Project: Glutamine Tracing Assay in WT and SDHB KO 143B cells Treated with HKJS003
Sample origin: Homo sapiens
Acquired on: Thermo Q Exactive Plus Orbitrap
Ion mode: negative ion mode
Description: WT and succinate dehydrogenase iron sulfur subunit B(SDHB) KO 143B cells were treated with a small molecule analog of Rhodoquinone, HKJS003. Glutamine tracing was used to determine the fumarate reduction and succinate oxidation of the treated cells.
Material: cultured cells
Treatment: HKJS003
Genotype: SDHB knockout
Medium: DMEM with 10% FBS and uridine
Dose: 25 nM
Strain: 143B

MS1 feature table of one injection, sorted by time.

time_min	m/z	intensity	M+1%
9.37	204.963	5.7e4	-
9.39	137.026	3.0e5	-
9.39	233.078	2.5e5	5
9.39	257.114	2.0e5	12
9.39	278.135	1.6e5	32
9.39	172.012	1.2e5	-
9.39	172.051	6.7e4	-
9.39	231.027	6.6e4	-
9.39	262.131	6.6e4	-
9.39	137.039	6.3e4	-
9.39	97.028	5.4e4	-
9.39	276.122	5.2e4	-
9.39	505.145	5.0e4	-
9.39	349.034	4.9e4	-
9.39	167.996	4.6e4	-
9.39	119.072	4.6e4	-
9.39	239.092	4.5e4	-
9.40	260.089	1.4e5	6
9.40	281.139	9.6e4	-
9.42	297.107	2.4e5	13
9.42	302.124	1.1e5	-
9.42	373.899	5.0e4	-
9.42	90.970	4.8e4	-
9.44	202.119	1.1e5	-
9.44	162.959	7.2e4	-
9.44	238.095	6.6e4	-
9.44	319.089	6.0e4	-
9.44	173.118	5.7e4	-
9.44	328.059	5.5e4	-
9.44	333.075	5.5e4	-
9.44	198.954	5.3e4	-
9.44	93.000	4.9e4	-
9.44	350.031	4.8e4	-
9.45	237.871	5.0e4	-
9.47	172.957	3.3e5	-
9.47	219.062	3.0e5	-
9.47	195.905	1.1e5	-
9.47	199.073	9.0e4	-
9.47	132.019	8.8e4	-
9.47	306.990	8.6e4	-
9.47	74.992	8.1e4	-
9.47	154.946	8.0e4	-
9.47	155.036	7.6e4	-
9.47	230.126	6.9e4	-
9.47	107.037	6.8e4	-
9.47	114.933	6.2e4	-
9.47	232.130	6.2e4	-
9.47	80.010	6.1e4	-
9.47	165.019	6.0e4	-
9.47	130.094	6.0e4	-
9.47	141.030	5.7e4	-
9.47	227.105	5.5e4	-
9.47	238.870	5.2e4	-
9.47	77.968	5.2e4	-
9.47	227.069	5.0e4	-
9.47	231.088	4.8e4	-
9.47	224.073	4.8e4	-
9.49	236.988	1.6e5	-
9.49	117.928	1.4e5	-
9.49	272.884	9.9e4	-
9.49	223.075	8.5e4	-
9.49	193.035	7.6e4	-
9.49	240.871	6.0e4	-
9.50	241.001	1.7e5	-
9.50	235.992	4.5e4	-
9.52	191.019	1.4e5	-
9.52	314.966	1.1e5	-
9.52	318.979	1.1e5	-
9.52	243.042	7.5e4	-
9.52	103.002	7.3e4	-
9.52	99.925	6.4e4	-
9.52	246.073	4.8e4	-
9.52	234.914	4.7e4	-
9.54	328.937	1.3e5	-
9.54	287.995	7.8e4	-
9.54	207.044	7.4e4	-
9.54	232.939	5.9e4	-
9.54	236.953	5.0e4	-
9.54	180.989	4.8e4	-
9.54	185.111	4.6e4	-
9.54	240.100	4.5e4	-
9.54	264.101	4.5e4	-
9.54	274.872	6.7e4	-
9.56	432.985	9.5e4	-
9.56	378.982	6.8e4	-
9.57	326.989	1.4e5	-
9.57	335.064	6.4e4	-
9.59	94.003	1.9e5	-
9.59	117.019	1.5e5	-
9.59	104.024	9.0e4	-
9.59	133.006	7.9e4	-
9.59	88.003	6.1e4	-
9.59	476.959	4.5e4	-
9.61	137.032	2.9e5	-
9.61	133.018	2.7e5	-
9.61	136.975	1.1e5	-
9.61	137.019	9.8e4	-
9.61	137.045	8.7e4	-
9.61	412.870	6.8e4	-
9.61	336.062	6.5e4	-
